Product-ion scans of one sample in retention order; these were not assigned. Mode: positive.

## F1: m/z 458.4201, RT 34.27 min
1. 70.9361		17
2. 109.1500		33
3. 127.0291		100
4. 153.1161		15
5. 181.0260		35
6. 185.0710		16
7. 199.1720		26
8. 203.1361		62
9. 308.3491		61
10. 315.1800		13

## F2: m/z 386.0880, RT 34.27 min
1. 149.0081		24
2. 221.0600		22
3. 222.1220		28
4. 224.9900		50
5. 225.9740		52
6. 239.0750		21
7. 240.0440		29
8. 244.9870		25
9. 296.0401		21
10. 357.7891		100

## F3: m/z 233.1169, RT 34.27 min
1. 56.9381		56
2. 58.9870		24
3. 105.0190		16
4. 107.0390		16
5. 173.1120		22
6. 177.0071		17
7. 177.9450		20
8. 191.0690		28
9. 215.1590		17
10. 233.1140		100

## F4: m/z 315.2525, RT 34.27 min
1. 56.8931		63
2. 70.9430		75
3. 102.0600		50
4. 122.1371		48
5. 139.1860		100
6. 140.1541		82
7. 159.0570		49
8. 203.0770		63
9. 216.2341		47
10. 227.0430		72

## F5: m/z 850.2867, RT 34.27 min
1. 184.0230		100
2. 221.1520		19
3. 222.1530		15
4. 223.0240		24
5. 224.9720		31
6. 227.0300		19
7. 239.0970		40
8. 240.9391		21
9. 297.1860		14
10. 299.1171		18

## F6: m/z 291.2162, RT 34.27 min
1. 95.0381		26
2. 104.9430		20
3. 109.0740		20
4. 120.9980		100
5. 123.0430		33
6. 149.0650		15
7. 163.0441		14
8. 179.0220		15
9. 196.9760		37
10. 273.2310		35

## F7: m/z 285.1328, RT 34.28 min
1. 54.9800		44
2. 57.0200		72
3. 71.0461		33
4. 85.0891		35
5. 88.1190		48
6. 98.9390		100
7. 142.1200		59
8. 143.1070		94
9. 144.1180		81
10. 269.1740		31

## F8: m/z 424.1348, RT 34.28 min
1. 56.9141		5
2. 89.0201		9
3. 98.9960		100
4. 202.2520		5
5. 239.1731		5
6. 352.0290		6
7. 353.7250		25
8. 355.7461		6
9. 382.0601		5
10. 406.2090		6

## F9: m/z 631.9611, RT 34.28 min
1. 262.2810		50
2. 263.1210		23
3. 264.2680		100
4. 265.2191		98
5. 381.7951		24
6. 382.1400		22
7. 465.7180		27
8. 507.8430		26
9. 522.9340		33
10. 549.9630		46

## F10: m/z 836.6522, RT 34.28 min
1. 86.0701		11
2. 146.9911		6
3. 184.0251		100
4. 185.0520		12
5. 361.2990		4
6. 362.2721		5
7. 654.6490		68
8. 778.7321		52

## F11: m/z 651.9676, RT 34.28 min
1. 383.8180		32
2. 425.8320		36
3. 467.6580		21
4. 468.0181		25
5. 482.7220		12
6. 509.9320		54
7. 524.9031		49
8. 552.0051		100
9. 583.9321		34
10. 633.6620		66

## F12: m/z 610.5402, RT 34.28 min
1. 221.2560		22
2. 239.0390		23
3. 299.1960		32
4. 311.1601		36
5. 313.3150		100
6. 337.3280		65
7. 339.2160		52
8. 355.0391		98
9. 575.5740		76
10. 592.6071		44

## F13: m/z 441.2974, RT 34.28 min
1. 94.9940		4
2. 96.9490		4
3. 99.0270		100
4. 123.1531		4
5. 159.1060		5
6. 180.9980		5
7. 315.1570		5
8. 352.1151		36
9. 381.3400		8
10. 385.1490		5

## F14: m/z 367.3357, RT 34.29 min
1. 56.9530		12
2. 58.9660		8
3. 81.0390		11
4. 83.0650		8
5. 145.1400		9
6. 147.1161		7
7. 159.1270		9
8. 161.1481		7
9. 197.0701		100
10. 243.9901		8

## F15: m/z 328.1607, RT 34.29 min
1. 56.9620		11
2. 71.0940		5
3. 73.0120		6
4. 91.0020		8
5. 99.0530		29
6. 221.0410		97
7. 225.0670		25
8. 226.7850		6
9. 234.0050		7
10. 239.0970		100

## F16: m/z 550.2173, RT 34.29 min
1. 221.0780		8
2. 222.0611		8
3. 239.1790		10
4. 240.1670		9
5. 356.6880		30
6. 384.7451		100
7. 426.7900		66
8. 468.9180		40
9. 497.3990		9
10. 510.8500		8

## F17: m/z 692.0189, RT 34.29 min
1. 382.8630		39
2. 424.7151		26
3. 465.7780		27
4. 466.8550		26
5. 482.1270		25
6. 507.8031		46
7. 508.8540		53
8. 523.0161		51
9. 550.0560		100
10. 631.8820		53

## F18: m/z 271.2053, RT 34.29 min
1. 54.9351		52
2. 56.9510		91
3. 69.0090		54
4. 71.0570		56
5. 109.1000		64
6. 142.0290		100
7. 147.0380		63
8. 215.0910		54
9. 229.1460		66
10. 253.1640		72

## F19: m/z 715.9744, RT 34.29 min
1. 384.7850		42
2. 385.6700		63
3. 427.8300		70
4. 469.9150		64
5. 512.0170		100
6. 515.7451		35
7. 543.8900		40
8. 565.9100		49
9. 579.9841		65
10. 606.9951		42

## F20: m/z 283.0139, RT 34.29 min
1. 57.0161		2
2. 88.0490		37
3. 142.0710		100

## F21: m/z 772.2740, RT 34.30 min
1. 146.8790		27
2. 184.0380		32
3. 314.3430		61
4. 315.3250		100
5. 467.8240		12
6. 509.9370		14
7. 513.7740		9
8. 570.5341		17
9. 592.5551		44
10. 716.5880		26

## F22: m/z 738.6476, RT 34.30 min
1. 184.0331		100
2. 185.1150		17
3. 186.1110		8
4. 313.1810		5
5. 535.9420		5
6. 599.6020		13
7. 617.8041		6
8. 681.2371		5
9. 681.6600		6
10. 722.5811		3

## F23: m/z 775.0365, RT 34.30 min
1. 184.1611		16
2. 314.2980		45
3. 315.2981		100
4. 383.7600		8
5. 467.7640		9
6. 509.9150		18
7. 513.6190		7
8. 541.9061		12
9. 605.0311		8
10. 715.0560		16

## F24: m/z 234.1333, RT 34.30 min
1. 54.9640		23
2. 56.9360		12
3. 83.0561		17
4. 89.0810		13
5. 111.0360		80
6. 129.0730		13
7. 155.0000		79
8. 173.0231		100
9. 178.0361		18
10. 217.1151		89

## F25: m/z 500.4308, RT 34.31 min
1. 56.9861		2
2. 59.0380		3
3. 74.0210		100
4. 102.1370		4
5. 117.1170		2
6. 184.9250		3
7. 203.0990		13
8. 315.2270		2
9. 444.2721		5

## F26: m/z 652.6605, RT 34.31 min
1. 266.2670		37
2. 284.2940		57
3. 384.8020		37
4. 426.8750		34
5. 468.7921		57
6. 510.9380		48
7. 525.8420		42
8. 552.9971		71
9. 634.7060		74
10. 652.6511		100

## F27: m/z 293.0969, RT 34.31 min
1. 56.9080		9
2. 58.9020		7
3. 101.0370		56
4. 123.0350		100
5. 148.9370		24
6. 163.1410		7
7. 177.0680		6
8. 196.9700		18
9. 237.2010		11
10. 275.0450		7

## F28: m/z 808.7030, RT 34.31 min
1. 86.0820		7
2. 146.9680		7
3. 184.0811		100
4. 185.0760		2
5. 264.2241		7
6. 603.6190		5
7. 625.5861		16
8. 749.6130		8

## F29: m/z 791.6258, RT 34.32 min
1. 86.1051		9
2. 87.1141		2
3. 184.0350		100
4. 185.0950		22
5. 186.1660		15
6. 187.0870		4
7. 313.9700		3
8. 608.5231		8
9. 732.5920		16
10. 774.3331		33

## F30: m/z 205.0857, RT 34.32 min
1. 118.0521		33
2. 118.9141		34
3. 121.0590		25
4. 133.0201		37
5. 148.9820		36
6. 149.9840		100
7. 160.1380		33
8. 163.0281		35
9. 164.1091		35
10. 178.1360		41

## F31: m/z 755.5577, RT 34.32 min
1. 86.0840		4
2. 184.0560		100
3. 185.0600		27
4. 186.0430		11
5. 570.5931		7

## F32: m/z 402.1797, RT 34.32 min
1. 99.0701		100
2. 100.0301		34
3. 171.0990		25
4. 222.1151		24
5. 224.9931		43
6. 225.9810		56
7. 239.1210		29
8. 240.1120		31
9. 296.0870		51
10. 300.0760		30

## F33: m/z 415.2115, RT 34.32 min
1. 90.9960		3
2. 111.1341		2
3. 119.0120		100
4. 120.0831		53
5. 129.0170		2
6. 135.0380		3
7. 151.0050		2
8. 202.0551		3
9. 216.0791		5
10. 345.9870		7

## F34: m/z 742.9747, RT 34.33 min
1. 184.0611		100
2. 399.9250		12
3. 467.8390		13
4. 469.1281		16
5. 495.8650		29
6. 510.7300		47
7. 524.9490		21
8. 537.9770		68
9. 619.6740		17
10. 620.0590		36

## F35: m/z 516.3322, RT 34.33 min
1. 85.0430		14
2. 102.1131		100
3. 119.1310		22
4. 127.0780		7
5. 327.2900		16
6. 355.2760		18
7. 355.6551		6
8. 404.0800		8
9. 415.1260		11
10. 496.8970		5

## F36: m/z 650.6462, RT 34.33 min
1. 264.1740		14
2. 283.3491		12
3. 284.3290		14
4. 338.2661		11
5. 425.8060		12
6. 467.7450		15
7. 509.9120		19
8. 524.7471		10
9. 551.9971		35
10. 633.7001		100

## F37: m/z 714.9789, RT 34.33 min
1. 355.7201		43
2. 383.6610		80
3. 398.8621		39
4. 425.7510		96
5. 440.7461		33
6. 467.8510		91
7. 509.8841		100
8. 513.9820		35
9. 578.1541		35
10. 605.1191		31

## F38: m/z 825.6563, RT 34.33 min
1. 86.0380		9
2. 104.0680		4
3. 184.0830		100
4. 184.9960		10
5. 305.8940		10
6. 642.6271		12
7. 709.6630		2
8. 766.3961		4
9. 766.7361		3
10. 807.5050		3

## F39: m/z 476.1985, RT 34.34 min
1. 88.0980		24
2. 142.0401		100
3. 223.0240		20
4. 225.8480		23
5. 226.9830		25
6. 240.9610		23
7. 241.9961		22
8. 298.1200		24
9. 302.0730		27
10. 372.1100		43

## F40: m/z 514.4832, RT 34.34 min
1. 88.1131		100
2. 100.1331		17
3. 356.2590		5
4. 356.7350		20
5. 374.7090		5
6. 385.0810		8
7. 398.7431		8
8. 426.8970		9
9. 458.4011		7
10. 496.3750		5

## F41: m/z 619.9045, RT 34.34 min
1. 264.2900		100
2. 265.2661		85
3. 282.3300		16
4. 387.8370		23
5. 411.6870		15
6. 429.7030		19
7. 471.8510		24
8. 495.7750		17
9. 513.8121		19
10. 537.8491		15

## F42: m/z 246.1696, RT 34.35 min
1. 54.9240		19
2. 69.0421		63
3. 73.0260		19
4. 101.1081		12
5. 110.9631		13
6. 115.1460		100
7. 141.0851		15
8. 161.0940		12
9. 161.9940		39
10. 246.1711		49

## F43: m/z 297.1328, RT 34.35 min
1. 54.9241		34
2. 56.9610		33
3. 68.9911		18
4. 73.0190		20
5. 81.0151		22
6. 83.0301		17
7. 91.0421		25
8. 95.0931		21
9. 225.1030		38
10. 227.0560		100

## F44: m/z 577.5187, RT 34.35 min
1. 71.0360		41
2. 81.0550		77
3. 83.0290		77
4. 95.0380		100
5. 97.0400		44
6. 109.0630		92
7. 123.1011		37
8. 135.0800		35
9. 239.2590		60
10. 265.2191		51

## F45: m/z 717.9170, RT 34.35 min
1. 184.0390		100
2. 386.7650		38
3. 428.7470		90
4. 443.8230		32
5. 470.8370		65
6. 485.7851		39
7. 512.9771		69
8. 523.8231		28
9. 580.8720		34
10. 607.9661		41

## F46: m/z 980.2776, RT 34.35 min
1. 149.1470		32
2. 166.9241		54
3. 225.0231		70
4. 281.0630		24
5. 284.8181		24
6. 299.0920		67
7. 354.9231		67
8. 358.9700		100
9. 414.9700		33
10. 429.1790		37

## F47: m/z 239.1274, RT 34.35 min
1. 56.9440		47
2. 73.0410		33
3. 89.1220		38
4. 91.0140		79
5. 95.0920		25
6. 105.0290		58
7. 123.0730		23
8. 133.1350		21
9. 163.0440		20
10. 221.0641		100

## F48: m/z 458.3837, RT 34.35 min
1. 109.1140		24
2. 127.0161		100
3. 133.1180		16
4. 139.0400		17
5. 153.0460		22
6. 181.0520		42
7. 199.1071		33
8. 203.1330		53
9. 308.1770		46
10. 315.2830		20

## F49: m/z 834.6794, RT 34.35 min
1. 86.0910		6
2. 146.9531		3
3. 184.0790		100
4. 629.6360		2
5. 651.6180		13
6. 775.6360		5

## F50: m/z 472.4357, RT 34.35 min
1. 100.0921		17
2. 102.0840		35
3. 231.1591		71
4. 241.1690		22
5. 322.2970		17
6. 356.6950		48
7. 384.3040		21
8. 384.7280		18
9. 454.2250		20
10. 472.4310		100

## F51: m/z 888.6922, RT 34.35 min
1. 83.0080		24
2. 165.0250		37
3. 184.0721		100
4. 265.1461		26
5. 384.2470		29
6. 441.2570		24
7. 534.3350		23
8. 558.3751		26
9. 603.5330		26
10. 628.5770		27

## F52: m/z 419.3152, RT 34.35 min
1. 57.0160		37
2. 58.0410		17
3. 70.9901		50
4. 83.0340		19
5. 148.9460		65
6. 150.0310		43
7. 151.0200		34
8. 166.9790		17
9. 171.2000		100
10. 172.1650		55

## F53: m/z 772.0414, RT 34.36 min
1. 148.9990		38
2. 166.9780		27
3. 184.0040		54
4. 221.0500		83
5. 225.0150		50
6. 239.1520		100
7. 268.2700		14
8. 295.0050		65
9. 298.9920		61
10. 369.1960		37

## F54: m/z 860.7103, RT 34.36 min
1. 86.0391		10
2. 146.9420		6
3. 184.0480		100
4. 283.9400		4
5. 561.3790		4
6. 592.6020		9
7. 677.5770		10
8. 716.5190		12
9. 775.6151		15
10. 801.6730		6

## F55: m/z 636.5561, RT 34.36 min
1. 251.2180		10
2. 264.3010		100
3. 265.2560		70
4. 282.3170		15
5. 283.3351		16
6. 339.3050		12
7. 525.2220		21
8. 581.3170		37
9. 602.5280		15
10. 619.5870		30

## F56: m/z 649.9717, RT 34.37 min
1. 262.2721		39
2. 264.2460		78
3. 265.2180		72
4. 397.3890		27
5. 423.7921		42
6. 465.7340		47
7. 507.9521		64
8. 539.8590		28
9. 549.9700		100
10. 631.8170		30

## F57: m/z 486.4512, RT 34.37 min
1. 59.9380		100
2. 88.0981		16
3. 102.0520		32
4. 264.0150		8
5. 299.7591		8
6. 335.2551		12
7. 357.9191		7
8. 358.7690		26
9. 389.1930		8
10. 468.5310		8

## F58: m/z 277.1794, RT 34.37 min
1. 57.0141		33
2. 59.9400		33
3. 147.9650		17
4. 148.9940		21
5. 161.8751		19
6. 164.9680		21
7. 218.8821		32
8. 222.1281		32
9. 236.2290		100
10. 260.2691		21

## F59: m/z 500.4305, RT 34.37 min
1. 74.0270		100
2. 123.1050		30
3. 158.8291		23
4. 202.1460		21
5. 203.2101		21
6. 265.2671		18
7. 285.1470		15
8. 381.1520		14
9. 445.4020		21
10. 446.0130		12

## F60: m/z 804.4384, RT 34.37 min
1. 86.0930		15
2. 146.9400		19
3. 184.0190		36
4. 313.3040		6
5. 427.1880		16
6. 551.3220		5
7. 599.5391		8
8. 607.4830		5
9. 621.5200		100
10. 745.4921		38

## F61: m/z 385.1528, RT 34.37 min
1. 73.0041		30
2. 148.9720		27
3. 221.1321		32
4. 223.0350		38
5. 225.0370		98
6. 227.0000		100
7. 241.1090		30
8. 298.9870		28
9. 301.0190		41
10. 358.7410		68

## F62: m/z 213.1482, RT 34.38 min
1. 54.9370		42
2. 57.0800		61
3. 69.0120		100
4. 81.0770		34
5. 83.0330		33
6. 97.0241		44
7. 98.9750		38
8. 156.9830		38
9. 185.0970		27
10. 194.9211		31

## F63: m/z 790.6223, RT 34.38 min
1. 86.0520		6
2. 184.0510		100
3. 185.0520		26
4. 186.0511		14
5. 607.7081		2
6. 731.5931		4
7. 790.6221		14

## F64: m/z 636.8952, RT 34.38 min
1. 250.2540		13
2. 252.2000		7
3. 264.1801		100
4. 282.2970		15
5. 337.2330		7
6. 428.8510		8
7. 470.8170		9
8. 512.7760		9
9. 554.9771		10
10. 618.7370		21

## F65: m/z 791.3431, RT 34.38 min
1. 86.0780		4
2. 125.0160		2
3. 184.0551		100
4. 314.3570		9
5. 315.2220		23
6. 609.4941		3
7. 651.5311		4
8. 733.4500		3
9. 775.1071		2
10. 775.4740		7

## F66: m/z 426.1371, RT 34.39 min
1. 100.9690		12
2. 184.0751		8
3. 229.0220		74
4. 270.9521		52
5. 348.9840		10
6. 349.3360		9
7. 355.7430		100
8. 369.9160		17
9. 383.8920		21
10. 408.3421		10

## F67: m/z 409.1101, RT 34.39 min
1. 69.0470		9
2. 71.0180		16
3. 83.0570		10
4. 97.1280		17
5. 111.1080		9
6. 228.9651		100
7. 271.0020		71
8. 348.9761		15
9. 352.8421		10
10. 391.1840		14

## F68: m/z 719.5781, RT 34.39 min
1. 183.9981		100
2. 185.1400		13
3. 388.6890		8
4. 501.2390		8
5. 514.9770		14
6. 519.2310		12
7. 525.7960		12
8. 568.1270		10
9. 578.4790		13
10. 583.0161		11

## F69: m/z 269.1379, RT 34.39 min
1. 54.8980		36
2. 56.0230		8
3. 56.9830		36
4. 70.9950		24
5. 83.0911		9
6. 87.9611		6
7. 98.9660		100
8. 100.0380		61
9. 158.1630		17
10. 228.1050		12

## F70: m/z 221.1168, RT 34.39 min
1. 56.9810		12
2. 73.0230		100
3. 74.0171		67
4. 92.1090		47
5. 95.0580		17
6. 96.1020		16
7. 162.0300		16
8. 166.0631		11
9. 179.9541		11
10. 194.1201		11

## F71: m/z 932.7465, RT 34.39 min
1. 86.1200		13
2. 184.0500		100
3. 290.8550		3
4. 305.8240		9
5. 306.1930		6
6. 479.3280		4
7. 530.4000		3
8. 660.7170		3
9. 664.5150		3
10. 914.4501		5

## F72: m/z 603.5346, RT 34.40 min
1. 67.0711		44
2. 68.9941		50
3. 71.0250		34
4. 81.0411		83
5. 83.0560		68
6. 95.0930		100
7. 97.0480		67
8. 109.0500		66
9. 123.1180		45
10. 455.7860		31

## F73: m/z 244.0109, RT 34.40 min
1. 54.9030		69
2. 56.9790		4
3. 72.9660		19
4. 83.0340		100
5. 111.9870		7
6. 157.8731		4
7. 159.9720		18
8. 169.9880		4
9. 187.9400		5
10. 216.0860		10

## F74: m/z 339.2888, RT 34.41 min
1. 56.9980		93
2. 69.0350		96
3. 71.0731		45
4. 83.0861		91
5. 95.1130		65
6. 97.0411		100
7. 109.1370		40
8. 283.1520		100
9. 304.3021		59
10. 322.3170		49

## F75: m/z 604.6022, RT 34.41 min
1. 80.9530		5
2. 94.9120		6
3. 252.3130		11
4. 264.3051		100
5. 282.1971		17
6. 299.2770		5
7. 345.3580		5
8. 429.6980		6
9. 456.9180		5
10. 586.6660		8

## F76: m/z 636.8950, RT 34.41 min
1. 250.2360		23
2. 253.2130		14
3. 264.2780		100
4. 265.2770		71
5. 282.2661		13
6. 283.2620		12
7. 401.7901		12
8. 471.8830		16
9. 485.6750		12
10. 619.6901		30

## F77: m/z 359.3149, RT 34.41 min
1. 70.9840		10
2. 81.0180		6
3. 95.0250		6
4. 99.0640		100
5. 100.0760		46
6. 109.0830		5
7. 177.1080		7
8. 270.1390		17
9. 315.1870		5
10. 341.2420		12

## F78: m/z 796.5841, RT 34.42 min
1. 125.0141		3
2. 184.0461		100
3. 185.0250		12
4. 186.0020		3
5. 739.4200		2

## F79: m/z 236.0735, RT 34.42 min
1. 56.9491		95
2. 58.9711		100
3. 69.0410		58
4. 83.0970		72
5. 93.0180		62
6. 105.0190		61
7. 109.1050		59
8. 121.0500		56
9. 149.0410		53
10. 220.1000		59

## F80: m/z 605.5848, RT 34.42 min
1. 81.0140		6
2. 83.0590		6
3. 95.1090		8
4. 121.1281		5
5. 264.3140		25
6. 265.2260		23
7. 282.1811		7
8. 299.2860		78
9. 346.3760		100
10. 570.6390		79

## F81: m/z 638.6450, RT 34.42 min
1. 265.2120		4
2. 280.3280		5
3. 299.2880		7
4. 339.2990		12
5. 340.3660		17
6. 341.2621		5
7. 603.6291		8
8. 604.5291		14
9. 621.3340		6
10. 621.7631		100

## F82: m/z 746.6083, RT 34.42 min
1. 81.0050		2
2. 86.0910		3
3. 147.0090		7
4. 184.0240		100
5. 185.0190		18
6. 286.9050		2
7. 287.2991		5
8. 601.3550		3
9. 606.6500		4
10. 623.4811		17

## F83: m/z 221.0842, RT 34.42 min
1. 56.9830		6
2. 73.0470		16
3. 75.0990		8
4. 91.0581		18
5. 93.0401		8
6. 121.0640		5
7. 138.9910		5
8. 149.0361		100
9. 177.0531		10
10. 208.8311		8

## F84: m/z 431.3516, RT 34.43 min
1. 56.9160		15
2. 70.9950		18
3. 91.0480		22
4. 165.0410		26
5. 167.0760		100
6. 193.1110		14
7. 207.0720		16
8. 360.8520		28
9. 361.2340		17
10. 413.2751		26

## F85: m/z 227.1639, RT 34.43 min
1. 54.9120		100
2. 56.9670		4
3. 69.0610		4
4. 73.0161		23
5. 81.0920		3
6. 83.0630		52
7. 95.0750		5
8. 100.0981		5
9. 109.1280		3
10. 209.1261		7

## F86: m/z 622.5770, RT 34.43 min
1. 236.2520		20
2. 264.1711		100
3. 282.2640		18
4. 321.3340		30
5. 325.3540		47
6. 471.6771		12
7. 513.7651		11
8. 540.8651		18
9. 586.6710		11
10. 604.6860		20

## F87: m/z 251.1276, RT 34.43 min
1. 56.9630		17
2. 58.9740		100
3. 95.0690		14
4. 98.9471		23
5. 120.1451		7
6. 121.0450		4
7. 148.9281		25
8. 153.0400		9
9. 209.0320		4
10. 233.0240		10

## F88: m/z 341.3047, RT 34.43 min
1. 56.9580		100
2. 71.0060		60
3. 73.0140		69
4. 73.9970		35
5. 85.0930		36
6. 88.0230		40
7. 91.0450		60
8. 99.0540		62
9. 100.0531		32
10. 324.1951		33

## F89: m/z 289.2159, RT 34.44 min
1. 56.9720		41
2. 80.9750		34
3. 85.0411		31
4. 94.9941		39
5. 99.0570		100
6. 109.1460		46
7. 121.0180		59
8. 147.0690		30
9. 163.0000		40
10. 271.1550		89

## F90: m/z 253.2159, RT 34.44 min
1. 56.9450		68
2. 69.1000		49
3. 81.0630		47
4. 95.0490		61
5. 97.0421		40
6. 99.0041		100
7. 123.0780		38
8. 137.0910		26
9. 141.0681		60
10. 197.1990		96

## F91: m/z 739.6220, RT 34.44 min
1. 86.1230		4
2. 184.0880		100
3. 185.0760		10
4. 739.6201		71

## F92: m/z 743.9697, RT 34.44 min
1. 184.0331		33
2. 427.7450		25
3. 454.8900		34
4. 469.7430		24
5. 496.8270		38
6. 511.8921		86
7. 525.9410		14
8. 538.6591		12
9. 539.0031		65
10. 620.8651		100

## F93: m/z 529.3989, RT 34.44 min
1. 86.1010		5
2. 102.1291		14
3. 104.0581		68
4. 183.9881		100
5. 258.1071		3
6. 346.3030		2
7. 452.3780		2
8. 511.4520		18

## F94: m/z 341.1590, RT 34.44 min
1. 54.9021		15
2. 56.9660		31
3. 71.0500		17
4. 72.9810		50
5. 85.0350		13
6. 88.0980		35
7. 89.0421		9
8. 91.0481		59
9. 99.0611		100
10. 325.2090		12

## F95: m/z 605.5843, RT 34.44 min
1. 71.0680		7
2. 81.0760		10
3. 266.2500		14
4. 299.1520		24
5. 300.2961		44
6. 340.2711		10
7. 346.3941		42
8. 347.3640		71
9. 571.5341		100
10. 588.6350		8

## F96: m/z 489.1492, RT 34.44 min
1. 80.9510		12
2. 105.0921		80
3. 123.0680		64
4. 148.9971		11
5. 327.1301		15
6. 377.2660		18
7. 400.9780		18
8. 411.1250		100
9. 418.9810		24
10. 466.2070		13

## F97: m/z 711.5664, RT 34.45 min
1. 80.9950		7
2. 159.2000		8
3. 184.1311		6
4. 202.1441		5
5. 507.0590		5
6. 528.4081		8
7. 570.6760		100
8. 599.5660		11
9. 613.2391		7
10. 655.5640		15

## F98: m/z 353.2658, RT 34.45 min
1. 56.9930		30
2. 68.9980		35
3. 83.0311		64
4. 85.0820		27
5. 95.0790		33
6. 99.0330		100
7. 99.9680		35
8. 111.1180		51
9. 233.1510		31
10. 335.3911		29

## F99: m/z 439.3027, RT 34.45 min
1. 56.9900		9
2. 102.1170		3
3. 240.9890		3
4. 327.1140		99
5. 379.2531		9
6. 383.1620		100

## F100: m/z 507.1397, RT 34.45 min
1. 104.0960		21
2. 123.0940		100
3. 124.0040		23
4. 353.4380		9
5. 353.9460		25
6. 360.1821		7
7. 381.8340		53
8. 412.1071		21
9. 465.9530		17
10. 490.0751		13

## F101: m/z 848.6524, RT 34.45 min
1. 86.0600		9
2. 149.0260		6
3. 184.0201		100
4. 184.9590		17
5. 186.0170		7
6. 221.0930		9
7. 225.0360		13
8. 239.0370		8
9. 295.0280		6
10. 299.1100		6

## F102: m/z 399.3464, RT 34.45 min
1. 56.9670		86
2. 70.9860		56
3. 87.9031		40
4. 110.9670		43
5. 249.1770		100
6. 267.2040		85
7. 277.2190		72
8. 295.1271		61
9. 356.6990		82
10. 372.7550		69

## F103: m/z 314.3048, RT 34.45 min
1. 57.0181		13
2. 61.9240		6
3. 70.9820		5
4. 81.0691		32
5. 91.0051		100
6. 92.0250		55
7. 97.0770		5
8. 148.9420		41
9. 150.0670		28
10. 225.1371		67

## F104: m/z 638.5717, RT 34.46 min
1. 285.3190		11
2. 299.0941		10
3. 339.3900		38
4. 340.3741		12
5. 341.2321		64
6. 367.2881		10
7. 605.5590		73
8. 606.0110		11
9. 622.6310		100
10. 623.0320		27

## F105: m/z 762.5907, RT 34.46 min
1. 86.0130		4
2. 184.0681		100
3. 185.0600		25
4. 186.0461		11

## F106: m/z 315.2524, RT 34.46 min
1. 54.9730		27
2. 56.9771		39
3. 71.0630		36
4. 81.0611		30
5. 90.9820		30
6. 121.0720		52
7. 139.0730		100
8. 148.9751		35
9. 203.0600		91
10. 226.1550		28

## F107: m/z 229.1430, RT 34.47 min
1. 54.9270		9
2. 56.9981		4
3. 69.0331		17
4. 83.0790		4
5. 87.9520		7
6. 100.0321		100
7. 108.0721		8
8. 114.0850		13
9. 115.1090		7
10. 151.0650		7

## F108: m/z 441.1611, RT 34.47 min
1. 99.0630		100
2. 109.0171		5
3. 153.0060		5
4. 159.0031		15
5. 265.2910		8
6. 352.1340		32
7. 356.7240		16
8. 370.8970		8
9. 381.2550		6
10. 385.0171		6

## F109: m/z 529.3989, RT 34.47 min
1. 80.9490		4
2. 86.0800		8
3. 104.1011		78
4. 143.0221		4
5. 184.0540		100
6. 185.0481		32
7. 369.3340		28
8. 453.4160		4
9. 495.3311		5
10. 512.5830		29

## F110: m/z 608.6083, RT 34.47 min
1. 71.0120		21
2. 85.0230		34
3. 95.0061		25
4. 109.0371		24
5. 268.2350		22
6. 313.3051		97
7. 440.2541		21
8. 495.2371		28
9. 496.3141		100
10. 552.3140		42

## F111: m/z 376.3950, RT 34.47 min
1. 81.0400		28
2. 95.0730		30
3. 107.0751		23
4. 135.1051		53
5. 147.0630		84
6. 149.0830		29
7. 161.1040		57
8. 201.2330		22
9. 215.1870		22
10. 341.2610		100

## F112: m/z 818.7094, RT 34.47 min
1. 86.0370		4
2. 184.0820		100
3. 185.0530		15
4. 186.1290		3
5. 635.5670		6
6. 759.5370		10

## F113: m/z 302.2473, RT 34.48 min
1. 54.8970		11
2. 56.9620		4
3. 71.0490		6
4. 99.0571		100
5. 102.0440		5
6. 113.0650		4
7. 141.0571		9
8. 163.0170		5
9. 202.1150		5
10. 213.0760		12

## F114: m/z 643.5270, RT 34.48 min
1. 70.9550		5
2. 95.0600		5
3. 123.0981		3
4. 313.2100		4
5. 338.1091		5
6. 341.4140		42
7. 342.2971		35
8. 370.4480		4
9. 538.9091		6
10. 608.5930		100

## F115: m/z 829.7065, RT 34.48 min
1. 151.0900		16
2. 184.1030		100
3. 285.0430		43
4. 299.1970		23
5. 301.1300		21
6. 550.4420		17
7. 551.4761		18
8. 563.5031		38
9. 565.4641		49
10. 605.4531		22

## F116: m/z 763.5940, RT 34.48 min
1. 87.0640		2
2. 184.1210		100
3. 185.1490		30
4. 186.0791		22
5. 286.2810		10

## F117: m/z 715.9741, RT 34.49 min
1. 384.7841		85
2. 426.8020		89
3. 441.8360		34
4. 468.8311		81
5. 483.8950		35
6. 510.9070		100
7. 514.8311		40
8. 542.8940		42
9. 579.0180		51
10. 606.0391		50

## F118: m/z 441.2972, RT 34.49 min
1. 81.0640		5
2. 99.0940		100
3. 110.9700		5
4. 159.0821		16
5. 181.0531		7
6. 265.1620		6
7. 328.9620		5
8. 352.0090		32
9. 381.3180		16
10. 385.1340		7

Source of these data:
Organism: Homo sapiens
MS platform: Orbitrap Eclipse
Study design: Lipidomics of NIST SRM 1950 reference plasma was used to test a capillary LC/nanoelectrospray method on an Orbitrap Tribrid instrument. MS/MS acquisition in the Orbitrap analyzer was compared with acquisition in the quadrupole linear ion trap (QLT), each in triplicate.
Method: MS/MS in quadrupole linear ion trap
Material: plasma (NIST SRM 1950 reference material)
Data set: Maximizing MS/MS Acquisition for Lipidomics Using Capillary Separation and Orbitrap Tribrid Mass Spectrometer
